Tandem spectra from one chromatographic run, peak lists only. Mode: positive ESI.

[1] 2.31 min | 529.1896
masses: [123.0437, 169.0477, 194.0665, 240.0848, 267.1130, 272.1046, 283.1564, 291.1031, 293.0640, 298.0656, 303.0805, 306.0970, 307.1030, 309.1327, 312.9977, 313.1295, 317.0839, 322.1426, 323.1360, 327.1362, 335.0968, 338.0978, 341.0758, 352.1169, 359.0730, 382.1321, 383.0612, 394.1177, 401.1121, 427.1119, 444.1013, 491.1394, 491.1963, 506.0443, 512.1774, 529.1848]
heights: [6, 6, 7, 7, 11, 7, 11, 7, 7, 7, 6, 7, 6, 11, 7, 12, 24, 6, 11, 6, 6, 12, 10, 8, 8, 9, 7, 7, 8, 6, 7, 8, 7, 8, 6, 100]

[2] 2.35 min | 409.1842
masses: [155.0695, 160.0423, 161.0563, 175.0966, 177.0900, 177.1187, 183.0602, 187.0404, 189.0937, 199.0241, 207.0656, 223.0584, 228.1067, 229.0844, 240.0247, 248.0840, 249.0798, 260.1358, 281.0730, 296.1042, 297.0180, 297.0713, 299.0804, 313.0977, 319.1199, 329.1224, 335.0182, 350.1478, 351.1796, 359.0762, 365.1122, 371.0170, 377.0546, 407.0075, 407.1374, 409.1850]
heights: [4, 3, 4, 4, 4, 6, 4, 3, 4, 4, 3, 4, 3, 3, 5, 7, 9, 5, 5, 5, 6, 5, 8, 3, 3, 5, 4, 6, 5, 3, 4, 4, 4, 4, 5, 100]

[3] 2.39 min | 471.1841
masses: [127.0748, 151.0365, 181.0468, 193.0474, 195.0554, 205.0476, 209.0864, 213.0691, 216.0330, 223.1201, 225.0378, 225.0805, 233.0729, 259.0949, 280.1472, 281.1342, 283.1137, 283.1513, 289.0079, 321.1088, 333.1276, 337.1117, 351.1099, 378.1826, 396.6532, 400.1286, 410.1429, 416.1352, 421.7427, 441.1862, 456.2019, 468.8447, 469.1345, 469.1858, 469.2443, 471.1834]
heights: [3, 3, 3, 4, 3, 4, 4, 3, 4, 3, 4, 6, 3, 3, 3, 4, 7, 19, 3, 3, 3, 4, 4, 3, 5, 3, 3, 3, 4, 3, 3, 3, 16, 6, 3, 100]

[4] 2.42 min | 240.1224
masses: [101.0504, 105.0297, 126.0530, 131.0601, 161.1025, 177.0500, 177.1260, 195.0699, 196.0669, 215.0243, 223.1322, 228.0051, 237.0520, 238.0317, 240.1231]
heights: [3, 5, 10, 3, 5, 3, 4, 7, 4, 4, 4, 3, 4, 3, 100]

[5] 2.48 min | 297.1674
masses: [88.0347, 90.0569, 95.0788, 125.0635, 141.0566, 147.0789, 149.0542, 165.0479, 167.0810, 177.0669, 181.0684, 209.1210, 220.0705, 223.0777, 225.0962, 228.9842, 234.1139, 235.1316, 237.0869, 253.1091, 256.1568, 267.1074, 275.0873, 277.1745, 279.0896, 280.1115, 283.0325, 295.1134, 295.2101, 297.1654]
heights: [6, 8, 11, 6, 7, 6, 6, 6, 7, 9, 5, 10, 16, 6, 8, 6, 5, 6, 6, 9, 6, 7, 11, 13, 5, 8, 6, 27, 6, 100]

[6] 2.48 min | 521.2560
masses: [127.0329, 161.1001, 165.0797, 181.0458, 194.9814, 211.0971, 215.1355, 225.0720, 247.1546, 259.0637, 259.1577, 265.1071, 267.1555, 273.0310, 281.1349, 283.1664, 295.1230, 297.1660, 305.0901, 321.1514, 334.1373, 336.1205, 337.1046, 338.1032, 355.9565, 360.1138, 365.1325, 379.0600, 391.1301, 436.1603, 456.1230, 501.1208, 501.2089, 518.1263, 519.1422, 521.2565]
heights: [4, 3, 4, 4, 3, 9, 4, 4, 3, 4, 5, 5, 12, 4, 7, 4, 4, 6, 4, 4, 5, 5, 28, 5, 4, 7, 6, 4, 3, 4, 4, 6, 3, 5, 10, 100]

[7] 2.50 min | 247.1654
masses: [84.9557, 85.0136, 85.0307, 87.0495, 95.0819, 103.0467, 126.0997, 126.1239, 139.1112, 144.1333, 159.0086, 159.0449, 160.0832, 168.0710, 177.0275, 183.0955, 191.1062, 193.0779, 203.1298, 204.0750, 207.0545, 213.1073, 220.0931, 229.1380, 231.1101, 231.1753, 236.1358, 237.1015, 247.1655]
heights: [5, 5, 6, 7, 7, 6, 9, 8, 6, 6, 8, 11, 6, 7, 6, 12, 5, 8, 6, 6, 6, 13, 7, 6, 13, 7, 8, 7, 100]

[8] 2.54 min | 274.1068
masses: [83.0271, 110.0250, 126.0496, 126.0706, 149.0560, 155.0910, 160.1321, 179.1136, 179.1306, 184.0708, 189.1262, 191.1094, 193.0551, 195.0954, 209.0484, 213.0411, 249.1030, 255.1189, 255.2024, 272.1787, 274.1069]
heights: [7, 6, 8, 5, 8, 5, 6, 7, 8, 9, 5, 14, 5, 6, 5, 6, 7, 6, 5, 8, 100]

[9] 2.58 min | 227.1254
masses: [113.9574, 120.0216, 123.0769, 129.0815, 131.9716, 133.1010, 135.0392, 139.0754, 141.0557, 153.0857, 157.0007, 158.0223, 159.0615, 159.9668, 163.1457, 167.0621, 173.1360, 180.0618, 184.9725, 186.9579, 191.1037, 191.1397, 192.0920, 205.9705, 209.0474, 209.1154, 209.1477, 210.1220, 216.0569, 227.1234]
heights: [6, 6, 9, 4, 6, 4, 5, 8, 8, 13, 6, 8, 5, 4, 7, 4, 11, 5, 6, 5, 4, 4, 8, 6, 4, 10, 5, 6, 7, 100]

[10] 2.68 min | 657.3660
masses: [144.9787, 145.0459, 151.0358, 181.0500, 182.0542, 183.1209, 186.0637, 209.0868, 251.0358, 285.1036, 304.9929, 313.1364, 315.0832, 337.0984, 338.1120, 341.1995, 365.1776, 377.2096, 395.2049, 409.1771, 412.1988, 431.1542, 450.1703, 457.2017, 493.1919, 494.1426, 517.0637, 533.1797, 535.0886, 550.3283, 590.0848, 609.1475, 645.1307, 654.3527, 654.4273, 657.3658]
heights: [2, 2, 1, 2, 1, 2, 1, 2, 1, 2, 2, 1, 1, 2, 2, 3, 2, 2, 1, 2, 3, 2, 2, 2, 2, 2, 2, 1, 2, 2, 1, 2, 2, 2, 2, 100]

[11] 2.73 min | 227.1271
masses: [81.0644, 85.0438, 93.0668, 98.0616, 105.0282, 105.0671, 107.0814, 109.0607, 109.0969, 115.0704, 119.0452, 119.0783, 121.0965, 123.0763, 124.0874, 125.0937, 127.0720, 127.1079, 131.0817, 133.0974, 135.0754, 149.1307, 150.0877, 151.0698, 151.1124, 153.0886, 165.1154, 167.1413, 168.1423, 169.1201, 173.1248, 191.1410, 209.1541, 210.1570, 214.0964, 227.1306]
heights: [18, 8, 11, 9, 10, 14, 12, 8, 43, 8, 9, 16, 12, 85, 16, 18, 16, 55, 10, 17, 26, 15, 8, 21, 23, 26, 11, 16, 9, 9, 12, 42, 100, 23, 12, 84]

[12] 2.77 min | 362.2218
masses: [80.0473, 89.0539, 102.0660, 124.0768, 133.0815, 133.1021, 137.0543, 151.0342, 163.0735, 165.0761, 167.1119, 169.0653, 173.0988, 181.0533, 186.7973, 191.1033, 196.0689, 198.0226, 201.0732, 205.0878, 215.1191, 221.0465, 256.1260, 267.0851, 269.0895, 283.0976, 285.0600, 305.0807, 309.0674, 316.1121, 317.0931, 317.1750, 332.1157, 347.1507, 347.1827, 360.2079]
heights: [47, 35, 33, 65, 37, 40, 60, 36, 100, 36, 33, 31, 35, 41, 31, 33, 37, 37, 38, 40, 32, 37, 37, 38, 42, 32, 31, 36, 32, 32, 31, 28, 32, 27, 27, 31]

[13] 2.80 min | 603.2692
masses: [209.0455, 227.0577, 245.0688, 246.0708, 263.0803, 264.0800, 291.1183, 345.1239, 366.2064, 415.1635, 416.1676, 417.1727, 419.1582, 433.1772]
heights: [2, 4, 11, 2, 13, 3, 2, 1, 1, 100, 19, 6, 2, 4]

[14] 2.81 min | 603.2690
masses: [124.0363, 133.0810, 181.0502, 185.0471, 198.1222, 203.0613, 214.1242, 221.1213, 227.0516, 245.0692, 247.0471, 247.0921, 249.1148, 263.0820, 289.1138, 291.1270, 305.0844, 305.1296, 311.1239, 337.1049, 355.8771, 357.1020, 363.1304, 365.1291, 400.1436, 403.2647, 415.1096, 415.1652, 416.1692, 417.1685, 433.1727, 442.2243, 481.1932, 488.1544, 508.1779, 542.3197]
heights: [4, 3, 4, 4, 3, 4, 3, 3, 5, 8, 4, 5, 3, 13, 4, 21, 3, 7, 4, 10, 3, 3, 3, 9, 3, 3, 6, 100, 28, 8, 6, 5, 4, 3, 3, 3]

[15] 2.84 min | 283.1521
masses: [95.0820, 99.0735, 101.0594, 116.9622, 121.0630, 131.0809, 143.1031, 151.0790, 152.0771, 155.0752, 165.1039, 167.0642, 175.0190, 175.0528, 181.0822, 183.0945, 188.0838, 191.0234, 193.0400, 201.0219, 202.0944, 215.0132, 215.0629, 217.8130, 231.1357, 232.9910, 233.1188, 236.0624, 244.9990, 249.2099, 250.1501, 263.1927, 265.0575, 265.1493, 267.1924, 283.1488]
heights: [5, 4, 5, 6, 5, 4, 5, 5, 6, 4, 12, 5, 5, 6, 4, 10, 5, 4, 7, 4, 4, 4, 4, 6, 4, 4, 6, 5, 4, 4, 6, 6, 6, 4, 4, 100]

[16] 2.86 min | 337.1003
masses: [111.0728, 119.0478, 131.0782, 145.0782, 146.0789, 154.0194, 159.1180, 181.0440, 193.0771, 195.0564, 209.0791, 217.1239, 217.1596, 219.1020, 229.0776, 240.1266, 254.0820, 261.1402, 264.1438, 282.0683, 283.1629, 289.1042, 291.0192, 301.1884, 302.1790, 307.0662, 308.0745, 320.1566, 321.2076, 335.0302, 335.1483, 335.1829, 337.1040]
heights: [1, 1, 1, 2, 1, 1, 1, 1, 1, 1, 1, 1, 1, 1, 1, 1, 1, 1, 1, 1, 1, 1, 1, 1, 1, 1, 1, 1, 1, 1, 3, 10, 100]

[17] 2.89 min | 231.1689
masses: [85.0365, 86.0390, 87.0465, 105.0294, 114.1242, 123.0687, 131.0794, 132.0859, 141.0885, 142.1243, 143.0957, 149.0622, 150.1246, 156.1073, 168.0977, 173.0649, 183.0864, 185.1292, 194.0660, 201.0865, 207.0661, 208.9974, 213.1116, 215.1390, 229.0900, 231.1683]
heights: [11, 9, 11, 5, 6, 7, 7, 4, 4, 16, 6, 5, 11, 5, 5, 6, 6, 10, 5, 6, 7, 4, 7, 5, 7, 100]

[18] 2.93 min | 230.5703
masses: [105.0291, 106.0330, 107.0358, 139.0700, 144.9489, 145.0136, 149.0572, 149.8691, 150.0597, 160.9891, 163.0243, 165.0211, 178.9995, 181.0373, 183.9995, 194.0140, 197.0112, 198.0187, 203.0131, 207.0528, 209.0531, 211.1237, 212.0935, 215.0220, 216.0314, 217.0497, 218.0568, 225.0655, 229.0317]
heights: [100, 16, 5, 2, 2, 7, 20, 2, 6, 15, 19, 2, 17, 15, 5, 2, 31, 5, 2, 16, 2, 2, 2, 36, 4, 3, 2, 17, 3]

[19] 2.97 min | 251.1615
masses: [105.0274, 107.0810, 120.9848, 126.0562, 128.1121, 181.0130, 191.0646, 191.0910, 192.1099, 205.1516, 209.0735, 214.0464, 215.0616, 220.1005, 229.0752, 233.0667, 244.1014, 247.0796, 251.1588]
heights: [5, 5, 4, 5, 4, 3, 4, 6, 5, 5, 6, 3, 5, 6, 4, 4, 7, 6, 100]

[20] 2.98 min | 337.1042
masses: [105.0294, 121.0996, 137.0922, 147.0803, 148.0647, 169.1269, 178.0598, 179.0645, 181.0553, 193.1163, 197.1276, 199.0647, 199.1477, 209.2259, 213.1108, 215.1426, 216.0209, 223.0753, 239.0557, 251.1266, 254.0369, 266.0729, 276.9724, 286.0872, 301.1838, 313.1518, 317.0900, 319.1093, 333.7526, 334.0061, 335.1250, 335.1830, 337.1053]
heights: [1, 1, 1, 1, 1, 1, 1, 1, 1, 1, 1, 1, 1, 1, 1, 1, 1, 1, 1, 1, 1, 1, 1, 1, 1, 1, 1, 1, 1, 1, 1, 16, 100]

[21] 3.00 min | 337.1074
masses: [247.0452, 292.1202, 309.1365, 315.0763, 319.1621, 335.1823, 337.1050]
heights: [1, 1, 1, 1, 1, 14, 100]

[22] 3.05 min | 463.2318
masses: [83.0452, 117.0350, 157.0595, 157.0849, 161.0600, 165.0715, 171.0789, 173.0961, 187.1047, 188.1082, 211.0747, 232.1740, 237.0930, 255.9834, 277.0949, 281.1525, 282.1576, 283.1700, 283.1989, 295.0993, 307.1753, 316.1100, 319.1701, 323.1422, 331.1625, 336.1465, 347.1801, 373.1854, 392.1063, 407.2137, 409.2137, 410.2110, 433.0555, 447.2796, 461.2151, 461.2540]
heights: [39, 37, 36, 37, 37, 40, 61, 89, 45, 51, 57, 36, 35, 47, 61, 100, 41, 75, 39, 35, 100, 60, 63, 35, 64, 39, 47, 42, 40, 35, 46, 53, 37, 40, 39, 54]

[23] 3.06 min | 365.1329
masses: [113.0817, 121.0994, 123.0355, 163.0839, 167.0628, 177.0813, 179.0057, 179.0713, 180.0529, 182.9731, 189.1266, 205.0970, 207.1346, 224.0898, 229.0803, 231.0263, 247.1411, 249.1099, 249.1469, 251.0772, 251.1259, 255.0648, 265.0717, 271.1962, 287.1363, 291.0694, 307.1932, 311.2179, 334.1032, 345.2291, 347.1873, 349.1978, 363.1717, 363.2134, 363.4155, 365.1367]
heights: [2, 1, 2, 1, 3, 1, 3, 1, 1, 1, 1, 1, 1, 2, 2, 2, 2, 1, 2, 2, 3, 1, 1, 1, 1, 1, 2, 1, 1, 1, 2, 3, 4, 7, 2, 100]

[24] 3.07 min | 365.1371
masses: [135.0679, 153.0880, 167.0715, 179.1258, 187.1096, 191.0668, 196.1344, 203.0748, 218.1270, 230.0857, 238.0489, 243.1116, 244.1007, 254.1384, 261.1051, 270.0833, 271.1261, 282.0911, 283.0474, 285.0714, 286.1838, 294.1938, 300.1201, 304.1488, 307.1729, 308.1552, 331.1311, 332.1512, 333.1550, 333.2097, 335.1435, 349.2057, 350.2041, 363.1780, 363.2132, 365.1375]
heights: [2, 2, 2, 2, 2, 2, 2, 2, 2, 2, 2, 2, 2, 3, 2, 2, 2, 2, 2, 2, 2, 2, 2, 3, 2, 2, 2, 6, 2, 2, 2, 3, 2, 9, 7, 100]

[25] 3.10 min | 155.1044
masses: [81.0631, 85.0236, 87.0381, 93.0661, 95.0816, 99.0227, 99.0771, 101.0555, 109.0970, 111.0632, 113.0556, 113.9621, 115.9624, 119.0840, 127.1062, 131.9671, 137.0915, 138.1025, 149.0546, 155.1042]
heights: [3, 24, 7, 19, 71, 3, 25, 17, 33, 4, 20, 8, 4, 25, 13, 3, 40, 4, 4, 100]

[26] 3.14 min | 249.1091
masses: [107.0822, 109.0612, 113.0911, 159.0772, 163.0818, 169.1216, 174.9826, 175.1473, 178.9868, 191.0612, 194.0824, 198.0957, 204.0670, 205.0315, 205.0742, 206.0754, 213.1115, 215.0237, 219.0534, 222.9816, 227.0083, 233.0194, 239.0676, 249.1079]
heights: [2, 2, 4, 4, 2, 2, 2, 2, 2, 2, 3, 3, 2, 2, 2, 3, 2, 6, 2, 2, 2, 2, 3, 100]

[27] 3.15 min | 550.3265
masses: [89.0543, 133.0819, 146.0936, 155.0982, 164.1137, 177.1142, 178.1178, 181.1181, 184.0721, 195.0438, 201.1645, 206.9963, 210.1066, 221.1319, 232.1304, 233.0744, 243.1509, 295.1563, 336.1843, 337.1054, 338.1102, 349.1956, 367.1454, 393.0040, 413.1165, 427.1779, 435.2331, 440.1224, 445.1556, 494.2905, 516.2068, 533.6084, 546.2247, 547.2569, 547.2826, 548.0555]
heights: [42, 33, 26, 21, 8, 29, 8, 7, 20, 7, 8, 9, 8, 7, 13, 10, 8, 13, 10, 100, 50, 9, 10, 8, 8, 11, 11, 10, 8, 8, 11, 9, 8, 16, 25, 8]

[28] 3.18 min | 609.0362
masses: [89.0551, 103.0344, 113.0526, 133.0838, 144.0726, 145.0469, 155.0970, 163.0577, 175.0948, 177.1121, 188.1010, 221.1397, 243.1513, 247.0788, 254.1376, 265.0907, 265.1440, 267.1668, 307.1017, 307.1712, 319.1039, 327.1912, 337.1064, 349.1809, 365.1423, 391.1888, 407.2065, 409.2057, 485.2758, 551.2891, 553.2886, 591.3622, 592.3257, 593.3032, 606.3253, 607.3097]
heights: [60, 15, 15, 100, 12, 33, 39, 51, 12, 20, 22, 49, 17, 48, 24, 14, 20, 19, 15, 31, 12, 15, 41, 35, 25, 22, 15, 15, 14, 13, 12, 13, 13, 20, 23, 47]

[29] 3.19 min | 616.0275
masses: [86.9961, 89.0551, 115.0535, 124.0796, 133.0851, 147.1188, 188.0990, 189.0911, 207.1140, 226.9806, 232.1278, 247.9290, 265.0897, 265.1653, 267.9359, 290.9247, 301.8486, 304.1591, 310.9371, 326.6810, 337.0807, 337.1047, 377.1095, 379.1661, 382.8807, 391.9804, 401.2439, 413.9719, 419.2535, 431.1745, 438.6558, 440.1076, 478.0044, 540.0034, 613.3191, 613.3538]
heights: [39, 61, 38, 39, 62, 47, 37, 38, 43, 47, 37, 56, 39, 47, 59, 57, 40, 52, 38, 47, 59, 100, 51, 40, 38, 40, 47, 54, 38, 38, 47, 53, 38, 77, 46, 85]

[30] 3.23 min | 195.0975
masses: [84.0097, 85.0601, 121.0999, 133.0812, 135.0401, 136.0436, 137.1273, 152.0566, 155.9632, 161.0616, 163.0506, 170.9513, 176.0330, 176.1540, 177.0540, 177.1310, 184.0928, 185.0995, 190.8761, 190.9842, 192.0856, 195.1004]
heights: [6, 9, 14, 6, 9, 5, 5, 7, 5, 7, 11, 8, 5, 6, 5, 5, 11, 6, 10, 7, 6, 100]

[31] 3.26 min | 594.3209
masses: [145.0598, 152.0880, 221.0978, 253.0150, 256.1555, 267.1042, 273.0981, 277.1082, 279.1033, 279.1594, 311.2663, 319.1731, 337.1056, 341.1168, 341.1720, 343.0968, 343.1479, 351.1230, 365.1122, 365.1366, 365.2000, 379.1274, 381.1014, 386.1759, 389.1454, 403.1165, 403.9714, 417.1928, 432.2734, 433.2876, 446.2586, 474.0337, 488.1378, 591.3138, 592.3412, 594.3228]
heights: [28, 32, 31, 39, 27, 29, 28, 29, 28, 47, 40, 34, 79, 41, 54, 33, 37, 27, 29, 47, 28, 27, 39, 33, 28, 29, 36, 41, 27, 29, 40, 28, 34, 100, 43, 76]

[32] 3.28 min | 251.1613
masses: [105.0317, 109.0550, 121.0979, 123.0444, 123.0746, 133.0998, 166.0749, 175.0244, 191.0243, 204.0893, 207.1357, 217.0842, 217.1252, 220.1017, 222.0514, 227.1136, 227.8605, 229.0719, 247.0874, 249.1102, 251.1605]
heights: [6, 5, 6, 4, 4, 4, 5, 5, 5, 7, 3, 8, 5, 7, 4, 7, 5, 3, 5, 7, 100]

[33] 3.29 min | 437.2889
masses: [99.0426, 119.0825, 133.1025, 166.0951, 175.1034, 175.1461, 181.1214, 183.1057, 197.0141, 197.1004, 237.1455, 249.1101, 251.1638, 268.1484, 298.0951, 317.2013, 323.1721, 326.0968, 333.6635, 338.1297, 342.1765, 361.2525, 375.2177, 377.2543, 384.1810, 389.2466, 402.1148, 403.2478, 417.2245, 419.2781, 423.2827, 433.1579, 435.2324, 435.2721, 435.3482, 437.2883]
heights: [5, 3, 3, 3, 4, 3, 4, 4, 4, 3, 3, 3, 4, 3, 4, 3, 4, 4, 4, 3, 3, 3, 3, 4, 3, 3, 4, 6, 3, 15, 3, 3, 45, 43, 4, 100]

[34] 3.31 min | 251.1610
masses: [107.0845, 121.0906, 125.0981, 143.0619, 160.9914, 175.0961, 192.0996, 204.1052, 205.0227, 207.0519, 207.0976, 207.1412, 229.0965, 232.0741, 233.1524, 238.0967, 244.9293, 245.0728, 251.1613]
heights: [5, 5, 4, 4, 4, 5, 4, 5, 4, 4, 4, 4, 6, 4, 15, 6, 5, 9, 100]

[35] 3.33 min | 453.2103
masses: [87.0403, 156.0789, 177.1291, 178.0588, 179.1400, 192.1362, 197.0447, 207.0568, 209.0748, 235.0850, 237.1269, 266.1299, 267.1079, 291.1610, 297.1710, 298.1617, 309.1712, 311.1161, 335.1801, 336.1924, 351.2508, 375.2202, 377.1584, 393.2202, 396.2103, 405.1763, 409.0710, 413.6811, 433.2549, 434.2623, 440.1248, 450.2161, 450.2589, 451.1694, 451.2672, 453.2107]
heights: [4, 4, 4, 5, 4, 5, 5, 5, 5, 4, 5, 5, 7, 4, 4, 5, 6, 4, 32, 13, 5, 5, 5, 11, 4, 5, 6, 4, 6, 8, 5, 4, 8, 6, 100, 75]

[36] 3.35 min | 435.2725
masses: [123.0787, 130.0411, 171.1128, 186.0982, 195.0940, 208.9580, 213.1087, 221.1397, 223.0989, 227.1331, 229.1051, 233.0725, 233.1535, 235.0904, 246.1711, 249.1232, 251.1757, 264.1266, 270.0748, 295.1378, 301.0887, 307.1936, 319.1548, 321.2110, 331.1235, 333.1881, 348.1458, 379.2163, 384.2115, 401.2159, 402.2272, 415.2149, 418.2405, 423.5117, 433.2211, 435.2729]
heights: [2, 3, 2, 2, 2, 2, 3, 2, 3, 3, 3, 2, 2, 2, 2, 4, 2, 2, 2, 2, 2, 2, 4, 2, 2, 2, 2, 2, 2, 8, 2, 2, 2, 3, 24, 100]

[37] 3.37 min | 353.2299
masses: [131.0423, 139.0694, 153.0882, 163.0688, 163.0962, 167.1012, 197.0255, 199.0898, 201.1627, 204.7962, 209.1191, 210.0982, 212.0493, 223.1299, 227.0772, 235.1396, 239.0871, 247.1078, 254.1524, 258.1013, 264.0840, 277.0790, 277.1560, 279.1302, 285.0653, 295.1835, 304.1581, 311.1306, 331.0462, 333.2139, 334.1947, 347.1587, 347.1922, 351.1806, 351.2114, 353.2305]
heights: [2, 2, 2, 2, 2, 2, 2, 2, 2, 2, 2, 2, 2, 2, 2, 2, 2, 2, 2, 2, 2, 2, 2, 2, 2, 2, 2, 2, 2, 2, 2, 2, 2, 8, 12, 100]

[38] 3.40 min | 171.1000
masses: [79.0530, 81.0645, 83.0457, 83.0860, 85.0596, 87.0398, 93.0618, 97.0262, 97.0953, 99.0402, 101.0188, 105.0293, 107.0410, 107.0823, 109.0954, 111.0408, 111.0796, 115.0082, 115.0329, 117.0660, 118.9980, 119.0283, 119.0819, 125.0922, 126.8920, 129.0506, 135.0766, 140.9445, 143.1033, 148.0132, 153.0860, 154.0986, 155.0312, 160.0574, 168.9194, 171.0982]
heights: [5, 7, 10, 3, 5, 6, 12, 6, 17, 37, 24, 7, 3, 25, 4, 25, 3, 3, 5, 4, 3, 14, 2, 33, 2, 3, 8, 3, 3, 5, 10, 3, 3, 3, 2, 100]

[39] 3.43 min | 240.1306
masses: [105.0296, 106.0339, 117.0866, 123.0400, 163.0735, 164.0770]
heights: [26, 1, 13, 2, 100, 7]

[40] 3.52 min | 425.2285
masses: [101.0584, 107.0443, 125.0997, 153.0546, 165.0964, 180.9883, 184.0609, 191.1023, 201.0889, 207.1882, 214.1172, 219.1364, 251.1279, 256.0635, 268.1246, 275.1261, 275.3314, 282.0820, 285.0188, 291.1126, 299.1745, 317.1817, 325.2020, 331.2274, 348.2495, 349.1971, 351.1809, 353.2173, 358.0063, 360.2135, 380.1723, 387.2152, 405.2220, 423.0954, 423.2006, 423.2413]
heights: [41, 30, 47, 39, 42, 48, 33, 41, 34, 34, 43, 59, 49, 33, 36, 30, 37, 30, 33, 45, 30, 41, 30, 31, 35, 33, 40, 35, 34, 33, 35, 31, 33, 46, 100, 45]

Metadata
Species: Homo sapiens
Acquired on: maXis
Clinical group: healthy
Material: skin
Dataset: DrugMetabolism
Keywords: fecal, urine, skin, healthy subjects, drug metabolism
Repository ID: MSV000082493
